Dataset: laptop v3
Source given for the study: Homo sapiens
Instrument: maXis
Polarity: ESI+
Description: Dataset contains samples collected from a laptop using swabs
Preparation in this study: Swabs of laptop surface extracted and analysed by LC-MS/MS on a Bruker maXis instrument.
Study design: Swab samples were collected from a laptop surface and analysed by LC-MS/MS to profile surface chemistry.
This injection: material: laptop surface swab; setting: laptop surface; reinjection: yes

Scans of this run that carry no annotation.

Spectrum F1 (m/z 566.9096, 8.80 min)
105.880(225) 139.083(225) 152.079(189) 158.965(999)
159.989(274) 197.987(252) 220.276(211) 226.951(756)
251.157(243) 284.298(194) 295.008(220) 362.936(225)
389.240(211) 493.433(185)

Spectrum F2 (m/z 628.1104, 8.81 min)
265.972(536) 302.269(557) 335.886(536) 347.210(999)
362.918(557) 375.036(589) 427.954(547) 495.839(536)
563.462(883) 570.071(526) 570.394(631) 608.096(557)
625.455(621) 625.986(536)

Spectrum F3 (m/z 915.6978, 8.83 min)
158.966(334) 226.950(812) 265.966(410) 362.928(553)
401.928(290) 401.943(384) 430.906(370) 469.922(285)
576.935(317) 804.225(281) 844.109(571) 844.561(326)
913.674(294) 915.706(999)

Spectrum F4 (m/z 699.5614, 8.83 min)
158.967(291) 226.951(999) 294.954(131) 295.158(148)
311.296(226) 312.303(134) 362.919(245) 366.905(127)
438.303(141) 603.754(125) 614.418(129) 630.536(300)
697.487(127) 699.566(443)

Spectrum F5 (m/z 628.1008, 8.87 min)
158.964(178) 217.001(103) 218.922(106) 226.954(103)
315.262(108) 362.932(106) 365.144(108) 594.449(117)
594.929(110) 617.453(112) 625.411(110) 625.456(161)
626.110(130) 628.095(999)

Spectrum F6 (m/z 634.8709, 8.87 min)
158.964(327) 190.061(97) 194.092(97) 197.982(164)
226.951(999) 227.961(170) 265.965(127) 291.121(97)
362.930(254) 363.883(97) 430.908(139) 579.941(97)
631.460(107) 631.546(264)

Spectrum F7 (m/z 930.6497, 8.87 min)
188.155(379) 226.949(999) 250.153(323) 265.966(335)
498.895(341) 596.924(397) 632.610(397) 782.878(329)
796.759(341) 797.803(372) 844.079(484) 927.721(968)
928.128(533) 928.718(707)

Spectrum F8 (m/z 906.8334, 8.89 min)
158.963(134) 226.951(999) 265.967(268) 294.939(203)
362.924(585) 401.941(125) 430.913(564) 431.919(128)
498.901(211) 566.885(145) 634.881(211) 641.135(132)
702.859(163) 905.158(200)

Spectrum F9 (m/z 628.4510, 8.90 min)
90.050(671) 129.996(808) 158.960(917) 232.097(739)
244.913(671) 283.266(725) 309.915(698) 333.206(685)
365.144(890) 515.363(685) 563.460(999) 623.496(753)
623.818(931) 625.110(725)

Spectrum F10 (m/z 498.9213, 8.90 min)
129.993(151) 158.964(420) 159.974(122) 198.976(125)
215.063(132) 226.951(999) 228.956(183) 230.041(118)
294.935(106) 362.925(139) 386.267(118) 460.939(110)
496.308(142) 497.313(144)

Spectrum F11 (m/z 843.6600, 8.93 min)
129.987(584) 134.998(467) 158.967(722) 226.951(999)
233.075(591) 246.952(416) 362.925(489) 401.937(408)
510.809(525) 800.102(430) 810.541(387) 839.627(671)
840.586(394) 841.622(489)

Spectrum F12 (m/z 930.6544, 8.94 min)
158.963(199) 226.950(233) 295.948(136) 351.217(136)
352.894(204) 430.900(241) 657.460(194) 791.435(170)
852.742(152) 877.850(139) 927.711(625) 928.719(296)
928.733(170) 930.659(999)

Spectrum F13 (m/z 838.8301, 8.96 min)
130.997(177) 158.964(252) 200.953(192) 226.951(708)
265.965(333) 294.935(237) 362.925(519) 430.912(999)
498.901(309) 566.887(405) 634.873(231) 835.514(276)
835.570(234) 837.093(180)

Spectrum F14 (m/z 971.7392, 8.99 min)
90.975(294) 158.966(493) 176.078(178) 226.953(999)
226.987(187) 265.967(205) 279.162(169) 298.090(175)
362.920(227) 566.893(178) 574.142(165) 835.124(230)
969.677(224) 971.741(971)

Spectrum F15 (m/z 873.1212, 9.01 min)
226.952(773) 265.964(646) 362.928(461) 401.934(458)
430.915(466) 469.930(345) 634.874(163) 673.893(215)
836.573(163) 843.586(425) 869.610(257) 869.665(386)
870.666(331) 873.118(999)

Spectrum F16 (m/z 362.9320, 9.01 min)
90.977(359) 119.081(263) 156.966(288) 158.963(941)
199.224(275) 226.953(999) 243.098(679) 294.261(250)
305.135(371) 319.155(256) 358.819(243) 360.203(250)
360.237(243) 360.373(282)

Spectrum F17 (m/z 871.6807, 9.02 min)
158.966(272) 226.954(819) 265.963(312) 362.929(551)
379.951(240) 430.909(272) 431.921(248) 469.930(244)
498.907(392) 843.561(256) 868.611(400) 869.659(631)
869.681(771) 871.681(999)

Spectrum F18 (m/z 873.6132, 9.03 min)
226.955(994) 265.963(512) 362.924(563) 401.944(380)
430.919(999) 469.926(776) 498.895(431) 566.892(476)
770.857(330) 843.594(370) 870.665(527) 871.678(953)
872.069(400) 873.609(608)

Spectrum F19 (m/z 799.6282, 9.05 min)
138.098(97) 158.962(184) 197.967(123) 226.954(110)
233.915(77) 369.263(77) 456.850(87) 485.287(89)
595.492(84) 660.972(78) 693.095(78) 699.738(81)
744.850(78) 799.628(999)

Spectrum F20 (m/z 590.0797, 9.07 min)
129.988(929) 146.111(511) 216.918(534) 234.983(476)
265.961(999) 267.060(546) 309.331(546) 333.939(639)
365.170(615) 385.189(453) 531.416(592) 579.946(453)
587.357(476) 588.547(534)

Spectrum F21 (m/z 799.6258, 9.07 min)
158.965(124) 226.952(394) 236.984(82) 255.061(98)
261.140(78) 265.962(145) 362.923(99) 660.957(121)
737.370(79) 754.826(90) 775.878(81) 780.287(87)
797.603(121) 799.626(999)

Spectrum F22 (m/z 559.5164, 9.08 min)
203.126(113) 203.903(103) 215.933(108) 219.053(101)
226.961(161) 252.868(113) 273.154(103) 294.930(103)
357.148(126) 365.353(126) 499.254(108) 515.191(98)
520.481(98) 559.519(999)

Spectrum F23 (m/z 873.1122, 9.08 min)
158.969(104) 226.951(401) 265.960(248) 362.925(256)
401.935(137) 430.918(393) 559.518(153) 566.881(118)
605.883(134) 673.878(118) 790.261(114) 869.666(243)
870.652(127) 873.115(999)

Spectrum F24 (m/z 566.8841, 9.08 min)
129.992(72) 158.966(385) 162.099(70) 179.025(55)
191.772(59) 209.780(59) 226.951(999) 226.996(80)
228.944(56) 327.326(57) 362.929(271) 514.248(55)
564.898(59) 565.045(67)

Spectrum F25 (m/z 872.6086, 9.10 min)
129.983(71) 226.950(346) 265.964(159) 352.909(70)
362.933(82) 401.939(100) 430.907(151) 469.923(83)
559.521(113) 766.904(63) 869.641(134) 869.869(85)
870.679(113) 872.606(999)

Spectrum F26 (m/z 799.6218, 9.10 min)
129.979(103) 158.964(233) 203.067(101) 218.921(132)
226.952(359) 265.965(132) 269.287(103) 430.910(122)
437.371(107) 485.293(124) 734.048(109) 796.601(109)
796.641(140) 799.628(999)

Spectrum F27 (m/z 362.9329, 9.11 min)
75.104(220) 113.955(202) 124.083(207) 158.962(999)
184.893(207) 207.142(215) 226.950(848) 227.032(224)
227.941(207) 305.173(233) 307.229(228) 331.212(220)
360.225(258) 361.155(202)

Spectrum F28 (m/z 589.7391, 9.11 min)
129.992(90) 132.990(86) 158.957(81) 164.921(98)
285.241(94) 304.197(108) 320.862(92) 349.059(94)
365.125(86) 570.327(106) 585.437(83) 587.546(131)
587.922(100) 589.740(999)

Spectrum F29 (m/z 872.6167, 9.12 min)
181.080(60) 226.953(307) 249.220(42) 265.967(143)
362.928(150) 393.893(42) 401.938(59) 430.915(73)
469.918(75) 868.650(50) 869.663(77) 870.233(46)
870.653(130) 872.612(999)

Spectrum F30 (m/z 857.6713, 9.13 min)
226.953(307) 265.960(149) 311.023(122) 369.068(141)
383.022(132) 430.921(228) 529.855(125) 616.323(141)
645.751(139) 673.882(132) 756.035(125) 770.843(122)
855.786(129) 857.665(999)
